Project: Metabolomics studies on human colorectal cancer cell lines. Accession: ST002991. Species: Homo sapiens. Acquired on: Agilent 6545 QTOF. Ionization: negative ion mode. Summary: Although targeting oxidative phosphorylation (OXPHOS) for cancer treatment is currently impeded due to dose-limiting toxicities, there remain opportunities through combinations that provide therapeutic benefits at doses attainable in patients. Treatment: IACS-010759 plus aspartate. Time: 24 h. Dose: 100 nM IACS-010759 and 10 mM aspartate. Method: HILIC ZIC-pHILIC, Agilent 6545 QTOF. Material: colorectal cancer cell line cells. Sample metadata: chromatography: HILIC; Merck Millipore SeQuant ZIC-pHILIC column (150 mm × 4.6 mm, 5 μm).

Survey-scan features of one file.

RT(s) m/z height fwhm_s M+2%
175 560.899 8.9e3 4 -
176 217.996 7.7e3 48 -
176 122.967 4.7e3 47 -
176 444.996 4.2e3 9 -
176 122.981 2.3e3 48 -
177 352.097 5.7e3 28 -
178 209.008 2.9e3 26 -
178 352.076 1.1e4 52 -
178 219.011 5.3e3 49 -
178 60.994 2.2e3 44 -
180 268.009 2.6e3 24 -
180 416.112 5.1e3 3 -
180 247.456 4.2e3 9 -
181 115.920 3.3e3 57 -
181 129.021 3.3e3 41 -
182 251.030 3.6e3 7 -
182 344.062 2.9e3 22 -
183 126.919 6.4e3 56 -
183 329.114 4.7e3 16 -
183 394.998 4.2e3 16 -
183 135.985 3.3e3 66 -
183 235.025 3.2e3 30 -
183 208.042 2.5e3 27 -
183 147.027 2.5e3 22 -
184 342.046 6.7e3 31 -
184 616.090 2.9e3 7 -
185 190.998 2.8e3 14 -
185 92.025 2.5e3 9 -
185 604.849 2.3e3 64 -
185 188.035 3.1e3 15 -
186 391.093 3.5e3 25 -
186 907.535 3.3e3 14 -
186 844.599 2.3e3 3 -
187 782.504 3.4e3 11 -
187 977.558 2.6e3 7 -
187 810.527 8.5e3 20 -
187 890.621 8.3e3 9 39
187 120.053 5.4e3 15 -
187 562.897 4.1e3 16 -
187 594.988 3.8e3 11 -
